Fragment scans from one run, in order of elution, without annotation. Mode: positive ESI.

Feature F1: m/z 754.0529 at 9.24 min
(115.1118 35)
(137.0568 32)
(146.0766 30)
(269.1364 33)
(475.3123 31)
(612.4205 31)
(742.6818 35)
(743.1371 31)
(750.0875 32)
(751.4399 49)
(751.4791 45)
(751.5693 69)
(752.0114 37)
(754.0549 100)

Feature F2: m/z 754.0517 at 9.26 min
(143.1068 34)
(149.1323 37)
(173.1497 54)
(185.1336 35)
(233.1772 38)
(309.2758 100)
(312.2971 36)
(712.0304 37)
(721.2929 42)
(750.5043 81)
(751.0099 35)
(751.5424 47)
(752.4955 47)
(754.0562 98)

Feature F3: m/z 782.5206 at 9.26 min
(311.2899 32)
(342.1895 16)
(353.2344 17)
(677.4235 15)
(713.4388 16)
(762.5844 18)
(778.5472 20)
(779.5280 23)
(779.5917 16)
(780.0477 17)
(780.4354 18)
(780.4909 25)
(781.0173 23)
(782.5201 100)

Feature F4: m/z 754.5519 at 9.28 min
(115.1084 29)
(173.1556 29)
(214.1612 32)
(231.1974 36)
(254.1817 35)
(272.1950 31)
(275.2164 28)
(317.1695 30)
(679.4522 35)
(751.5063 64)
(752.1356 30)
(752.4946 47)
(753.0262 30)
(754.5443 100)

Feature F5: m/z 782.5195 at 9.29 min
(217.1114 12)
(308.2672 11)
(349.2640 10)
(455.1749 12)
(499.2630 10)
(702.9738 16)
(710.4070 12)
(756.5326 12)
(758.3556 12)
(777.7816 13)
(779.5340 22)
(779.5923 16)
(780.0123 26)
(782.5219 100)

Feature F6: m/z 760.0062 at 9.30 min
(756.5290 100)
(757.0305 84)
(757.5327 55)
(758.0347 16)
(760.0031 5)

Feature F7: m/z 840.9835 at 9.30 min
(147.1104 18)
(309.2789 16)
(756.5266 100)
(757.0280 55)
(757.5340 58)
(758.0186 18)
(759.4995 28)
(760.0131 13)
(760.5105 17)
(761.0214 28)
(837.0501 21)
(837.5358 30)
(838.0330 17)
(838.5248 19)

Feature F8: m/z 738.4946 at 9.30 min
(83.0838 12)
(115.0756 11)
(115.1103 39)
(117.0875 42)
(173.1530 42)
(174.1589 9)
(175.1325 25)
(176.1379 9)
(231.1973 12)
(445.3041 10)
(735.4863 13)
(735.5779 17)
(736.9753 12)
(738.4959 100)

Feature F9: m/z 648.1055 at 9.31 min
(153.0561 4)
(264.2711 4)
(295.2082 4)
(326.2137 3)
(407.2819 3)
(584.0698 3)
(624.0121 5)
(630.6160 6)
(644.9459 5)
(645.4643 4)
(645.5018 5)
(646.4327 5)
(646.4692 9)
(648.1054 100)

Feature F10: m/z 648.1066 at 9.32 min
(117.0921 10)
(151.1084 7)
(194.0984 6)
(204.0838 5)
(252.0961 8)
(264.2658 5)
(318.2119 5)
(331.7290 7)
(387.2396 5)
(644.8804 6)
(645.4628 6)
(645.5077 11)
(646.4933 8)
(648.1038 100)

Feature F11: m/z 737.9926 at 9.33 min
(115.1085 34)
(117.0889 77)
(173.1541 29)
(175.1333 24)
(176.1361 11)
(231.1926 21)
(233.1741 20)
(234.1788 18)
(349.2570 16)
(734.5167 22)
(735.4928 20)
(736.0193 11)
(736.4860 25)
(737.9910 100)

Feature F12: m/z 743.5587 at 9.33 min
(115.1115 28)
(173.1499 49)
(175.1305 14)
(185.1331 46)
(214.1548 100)
(231.1942 18)
(233.1741 12)
(243.1737 39)
(272.1991 20)
(289.2347 11)
(301.2163 15)
(330.2458 10)
(371.2367 15)
(741.5357 14)

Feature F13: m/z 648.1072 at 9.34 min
(186.1238 5)
(247.8294 9)
(264.2686 25)
(273.1311 5)
(284.2777 7)
(321.2578 5)
(377.3643 5)
(604.2687 5)
(618.3903 7)
(631.6004 5)
(645.4584 10)
(645.6060 9)
(646.4185 7)
(648.1053 100)

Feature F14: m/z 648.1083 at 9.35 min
(186.1271 4)
(215.1455 7)
(264.2666 9)
(389.2451 5)
(446.2871 6)
(644.4200 4)
(644.9412 5)
(645.4663 6)
(645.5093 6)
(645.9302 4)
(646.4103 4)
(646.4658 6)
(646.5339 5)
(648.1069 100)

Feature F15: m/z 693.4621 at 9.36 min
(171.0794 10)
(187.1097 9)
(201.1591 11)
(255.1767 10)
(361.7372 10)
(377.1918 13)
(438.3336 11)
(557.2581 10)
(654.2850 9)
(690.1675 12)
(690.4963 12)
(690.9982 18)
(691.5118 13)
(693.4671 100)

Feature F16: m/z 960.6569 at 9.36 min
(331.2249 8)
(466.9231 8)
(612.4160 7)
(715.8981 8)
(956.6109 8)
(956.7098 14)
(957.6796 12)
(957.9883 17)
(958.0865 8)
(958.3256 11)
(958.6368 8)
(958.6849 14)
(959.1281 14)
(960.6620 100)

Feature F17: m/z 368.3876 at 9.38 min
(88.0773 9)
(123.0794 9)
(131.0805 7)
(137.0610 6)
(149.1323 6)
(161.9779 9)
(165.0884 5)
(218.9889 6)
(277.1879 8)
(281.1311 7)
(293.1409 6)
(347.0380 6)
(366.2133 11)
(368.3877 100)

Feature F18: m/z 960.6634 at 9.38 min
(309.2887 11)
(437.2260 10)
(441.2447 10)
(639.8221 10)
(956.6136 10)
(957.0936 12)
(957.7138 14)
(958.0015 11)
(958.1811 22)
(958.3237 12)
(958.6740 32)
(958.9951 10)
(959.1366 25)
(960.6678 100)

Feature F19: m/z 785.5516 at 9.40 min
(151.0497 5)
(211.1327 5)
(369.2155 6)
(648.1326 6)
(698.4186 5)
(781.5203 19)
(782.0189 24)
(782.5193 18)
(782.5474 20)
(782.7977 9)
(783.0734 11)
(783.4552 5)
(783.5441 20)
(785.5507 100)

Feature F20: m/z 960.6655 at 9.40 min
(115.0724 5)
(175.1327 7)
(561.3603 5)
(790.3948 5)
(879.1024 5)
(895.7548 5)
(957.6554 8)
(957.9875 10)
(958.1879 7)
(958.3898 6)
(958.5774 8)
(958.6403 8)
(959.0115 5)
(960.6579 100)

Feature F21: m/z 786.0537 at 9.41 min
(127.0406 5)
(175.1322 6)
(243.1729 4)
(329.1891 10)
(466.2394 5)
(570.3482 4)
(782.1462 4)
(782.3759 5)
(782.5259 12)
(782.8232 6)
(783.0363 10)
(783.5914 5)
(784.0250 5)
(786.0508 100)

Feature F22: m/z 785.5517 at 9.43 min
(101.0702 3)
(261.1719 3)
(501.2866 2)
(745.4276 3)
(781.5172 9)
(782.0214 7)
(782.5297 7)
(782.7994 3)
(782.9957 2)
(783.0568 5)
(783.5364 6)
(783.5820 7)
(784.0360 3)
(785.5506 100)

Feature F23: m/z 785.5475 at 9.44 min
(115.1079 2)
(173.1511 2)
(243.1798 2)
(781.5101 2)
(782.0207 5)
(782.2892 2)
(782.5444 2)
(782.8069 2)
(783.0668 10)
(783.3936 1)
(783.5010 4)
(783.5787 10)
(784.0235 4)
(785.5489 100)

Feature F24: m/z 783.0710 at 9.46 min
(117.0894 17)
(155.0968 19)
(243.1713 21)
(301.2142 18)
(710.9716 18)
(728.5053 18)
(729.4691 18)
(770.4659 18)
(779.5285 42)
(780.0060 28)
(780.8755 22)
(781.2982 29)
(781.5306 62)
(783.0738 100)

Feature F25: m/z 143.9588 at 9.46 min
(121.9650 100)
(131.9612 35)

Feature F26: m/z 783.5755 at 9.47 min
(115.1119 49)
(195.1470 32)
(301.2171 41)
(573.4631 26)
(757.5067 35)
(775.0775 37)
(779.5158 31)
(780.0369 30)
(780.5032 37)
(780.5597 31)
(781.5135 75)
(781.6187 48)
(782.0176 42)
(783.5712 100)

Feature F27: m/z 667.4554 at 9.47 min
(117.0682 11)
(173.1049 12)
(250.1418 12)
(291.1400 12)
(390.3374 11)
(461.3220 11)
(563.2972 10)
(647.2631 12)
(664.4804 12)
(665.3641 25)
(665.4387 33)
(665.4890 16)
(665.8102 14)
(667.4478 100)

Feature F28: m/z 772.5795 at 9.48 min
(81.0303 20)
(87.0445 16)
(101.0955 26)
(115.1120 53)
(173.1540 89)
(185.1362 49)
(214.1532 100)
(231.1949 31)
(243.1772 42)
(272.1971 32)
(301.2180 30)
(769.4922 20)
(769.5914 13)
(770.5894 15)

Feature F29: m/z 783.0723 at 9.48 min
(173.1560 45)
(175.1314 12)
(304.8321 11)
(313.2051 13)
(779.0289 21)
(779.4571 14)
(779.5109 14)
(779.5323 17)
(780.0314 12)
(780.5295 18)
(780.6458 14)
(781.0566 17)
(781.5297 14)
(783.0663 100)

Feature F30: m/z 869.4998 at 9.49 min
(141.0854 12)
(152.0689 13)
(524.6641 13)
(599.3787 15)
(785.5533 100)
(785.6479 12)
(786.0709 32)
(786.5551 80)
(865.6017 31)
(866.0395 16)
(866.5481 40)
(867.0738 14)
(867.5661 34)
(867.6462 24)

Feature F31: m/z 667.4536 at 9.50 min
(117.0845 6)
(121.0892 6)
(186.1184 6)
(267.1696 6)
(385.2470 6)
(399.2764 5)
(431.0223 5)
(620.2388 6)
(664.4472 15)
(665.3316 13)
(665.4368 20)
(665.5294 6)
(665.5725 18)
(667.4532 100)

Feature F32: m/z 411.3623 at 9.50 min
(97.1002 8)
(121.0639 7)
(130.1214 6)
(159.1140 6)
(175.1108 16)
(175.1471 7)
(186.1269 7)
(193.1171 6)
(205.1992 6)
(208.0577 6)
(228.9682 6)
(339.1039 7)
(368.3333 5)
(411.3629 100)

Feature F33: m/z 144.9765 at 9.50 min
(121.9650 100)
(131.9599 41)

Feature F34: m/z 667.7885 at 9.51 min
(175.1308 6)
(197.0798 6)
(248.1637 12)
(311.2915 6)
(371.2356 10)
(385.2344 6)
(387.1553 7)
(641.3954 6)
(652.8216 6)
(665.4420 8)
(665.4929 9)
(665.5407 5)
(665.5776 9)
(667.7864 100)

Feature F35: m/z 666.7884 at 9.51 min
(249.8421 33)
(278.0968 26)
(283.2657 30)
(305.8717 35)
(353.1652 29)
(495.2681 26)
(582.8867 28)
(583.3931 26)
(607.3959 27)
(623.0468 34)
(663.4744 49)
(663.7576 37)
(664.4590 38)
(666.7852 100)

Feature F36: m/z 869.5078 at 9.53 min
(311.1440 11)
(311.2990 12)
(348.9722 11)
(367.2266 10)
(377.2474 14)
(487.3208 10)
(785.0324 14)
(785.5440 100)
(786.0482 90)
(786.5516 44)
(787.0521 22)
(863.5699 11)
(866.0787 11)
(866.5845 22)

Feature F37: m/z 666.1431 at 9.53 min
(115.0776 61)
(146.1049 53)
(247.8231 68)
(268.1780 54)
(389.2492 56)
(415.0581 54)
(438.7927 61)
(462.7630 51)
(476.8509 51)
(495.1382 53)
(519.0930 81)
(663.2783 53)
(663.4435 78)
(663.4794 100)

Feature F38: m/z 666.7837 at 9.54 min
(81.0293 18)
(99.0783 27)
(101.0674 21)
(115.0712 22)
(117.0902 18)
(233.1717 20)
(248.1662 19)
(321.0850 18)
(325.2303 18)
(327.0754 22)
(551.3178 22)
(607.3912 23)
(663.3624 17)
(666.7826 100)

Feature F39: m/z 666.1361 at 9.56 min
(157.1020 57)
(186.1250 88)
(223.0866 57)
(261.1278 57)
(439.1998 69)
(447.2722 86)
(495.2562 100)
(496.3336 84)
(607.4219 64)
(662.5208 81)
(663.4545 86)
(663.9371 83)
(664.4514 76)
(666.1451 64)

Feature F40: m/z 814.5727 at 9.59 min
(155.1574 11)
(307.2634 14)
(344.7082 12)
(495.3501 13)
(503.3507 11)
(786.0490 20)
(786.5441 11)
(795.5647 13)
(811.3777 12)
(811.5164 18)
(811.6064 16)
(812.5638 17)
(813.0195 13)
(814.5629 100)

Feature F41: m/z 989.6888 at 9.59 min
(121.0603 10)
(176.1070 7)
(217.1011 7)
(293.1057 8)
(327.2011 7)
(477.2203 7)
(481.2230 7)
(791.6634 8)
(903.6664 7)
(969.6812 9)
(986.1413 12)
(987.2137 10)
(987.6312 9)
(989.6870 100)

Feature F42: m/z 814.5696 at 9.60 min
(184.0713 20)
(185.1304 6)
(209.0899 8)
(227.1285 9)
(307.2671 7)
(382.4179 7)
(449.2909 6)
(811.4648 8)
(811.5649 7)
(811.6361 6)
(812.5889 14)
(812.8679 9)
(812.9264 8)
(814.5726 100)

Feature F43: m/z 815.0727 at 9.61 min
(117.0939 7)
(184.0745 8)
(214.1529 5)
(309.2852 6)
(325.1465 6)
(786.0509 9)
(808.4937 8)
(811.4905 6)
(812.0950 6)
(812.5944 16)
(813.0846 12)
(813.4152 7)
(813.5279 12)
(815.0691 100)

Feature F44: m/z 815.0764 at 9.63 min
(173.1129 3)
(173.1537 4)
(184.0777 4)
(185.1309 4)
(311.2971 3)
(447.2737 2)
(785.5648 2)
(808.7643 2)
(811.5350 4)
(812.1047 6)
(812.5318 5)
(812.5909 8)
(813.5419 3)
(815.0732 100)

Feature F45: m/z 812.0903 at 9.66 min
(173.1561 64)
(283.2729 28)
(297.2800 27)
(339.3614 31)
(356.8771 30)
(359.2525 37)
(641.4323 28)
(743.2821 29)
(758.5408 35)
(761.4314 29)
(809.4082 32)
(809.5228 49)
(810.0106 29)
(812.0956 100)

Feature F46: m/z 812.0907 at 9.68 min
(173.1521 20)
(230.0890 21)
(243.1713 21)
(392.2634 18)
(590.4852 19)
(613.9149 19)
(628.0995 24)
(809.0620 19)
(809.5268 42)
(809.5683 26)
(809.7563 20)
(809.8347 27)
(810.1043 23)
(812.0952 100)

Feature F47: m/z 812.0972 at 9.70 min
(115.1128 29)
(301.2169 17)
(313.1975 14)
(458.2932 16)
(728.4885 18)
(728.9962 23)
(755.5625 15)
(757.5385 13)
(794.3575 15)
(796.4628 19)
(807.5088 15)
(808.5469 21)
(809.5292 17)
(812.0917 100)

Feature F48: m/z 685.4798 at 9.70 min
(127.0794 67)
(225.0249 62)
(243.1532 100)
(255.1490 71)
(288.1532 65)
(331.2216 63)
(351.7265 67)
(431.2359 71)
(561.3655 75)
(583.3854 71)
(641.4467 87)
(667.4706 73)
(683.3010 73)
(683.4997 98)

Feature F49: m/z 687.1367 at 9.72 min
(215.1555 5)
(260.9215 5)
(305.8727 5)
(403.2369 9)
(503.7755 5)
(649.9343 5)
(683.4726 9)
(684.4551 14)
(684.9624 14)
(685.1501 6)
(685.4399 18)
(685.4712 19)
(685.5702 5)
(687.1384 100)

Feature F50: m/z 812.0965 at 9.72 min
(169.0795 26)
(197.0319 30)
(235.1227 25)
(244.1678 28)
(454.3658 28)
(486.3414 26)
(537.3314 26)
(728.9927 31)
(800.2314 27)
(808.5248 34)
(809.4884 31)
(810.0482 38)
(810.5126 46)
(812.0940 100)

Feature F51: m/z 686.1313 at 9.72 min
(215.1216 10)
(229.0740 10)
(247.8256 9)
(272.1816 9)
(293.7090 8)
(344.9001 11)
(373.2516 9)
(397.1891 10)
(403.2383 12)
(449.2359 9)
(606.4135 10)
(638.9903 8)
(684.4656 49)
(686.1276 100)

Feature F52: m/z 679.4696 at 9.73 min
(81.0305 12)
(117.0886 14)
(157.1002 12)
(175.1504 10)
(214.1413 12)
(267.2014 12)
(302.2084 14)
(438.2910 17)
(656.9797 13)
(670.4672 13)
(676.7849 61)
(677.1186 100)
(677.4522 53)
(677.7878 36)

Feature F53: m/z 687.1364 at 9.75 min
(101.0981 6)
(248.1646 8)
(310.2079 6)
(335.2158 7)
(403.1930 6)
(403.2489 14)
(652.8462 6)
(679.7914 7)
(683.5032 12)
(683.9685 8)
(684.4637 40)
(684.9692 13)
(685.4513 20)
(687.1360 100)

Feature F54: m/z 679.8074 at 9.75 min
(101.0960 22)
(115.0772 12)
(227.8042 13)
(243.1512 21)
(322.7011 10)
(438.2927 11)
(447.2851 17)
(459.3115 11)
(545.3721 10)
(611.3805 14)
(676.7815 94)
(677.1191 100)
(677.4557 80)
(677.7890 47)

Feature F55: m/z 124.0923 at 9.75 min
(81.0688 100)
(115.9613 75)

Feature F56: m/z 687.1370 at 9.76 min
(228.1478 3)
(267.1768 6)
(286.8516 4)
(310.7108 4)
(329.1950 4)
(447.2971 4)
(488.3327 4)
(554.8762 4)
(679.4913 4)
(683.4739 5)
(684.4531 13)
(684.9599 10)
(685.4348 7)
(687.1352 100)

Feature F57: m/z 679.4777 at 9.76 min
(81.0366 12)
(234.1720 12)
(267.1846 13)
(273.1827 18)
(387.2403 16)
(487.3233 16)
(670.9585 20)
(676.7831 55)
(676.8692 14)
(676.9656 14)
(677.1229 100)
(677.4562 45)
(677.5486 14)
(677.7805 23)

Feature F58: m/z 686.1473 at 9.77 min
(123.0439 27)
(247.8374 36)
(263.1649 19)
(266.8455 23)
(380.2469 19)
(399.2038 17)
(445.3001 25)
(448.3094 22)
(627.4277 22)
(632.4387 20)
(641.5762 19)
(664.7220 18)
(684.4612 100)
(684.5347 32)

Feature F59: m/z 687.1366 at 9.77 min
(99.0812 3)
(115.0732 2)
(186.1205 4)
(215.1515 2)
(267.1711 3)
(286.8632 2)
(667.0997 2)
(679.8074 2)
(684.4608 6)
(684.9672 9)
(685.1227 5)
(685.3543 5)
(685.4407 12)
(687.1352 100)

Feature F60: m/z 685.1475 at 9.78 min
(143.1219 63)
(177.1092 65)
(230.0739 65)
(248.1582 88)
(318.9776 63)
(332.2075 65)
(415.2599 61)
(437.2812 78)
(447.2888 74)
(682.4054 88)
(682.4686 65)
(683.1122 69)
(683.4295 100)
(683.5314 74)
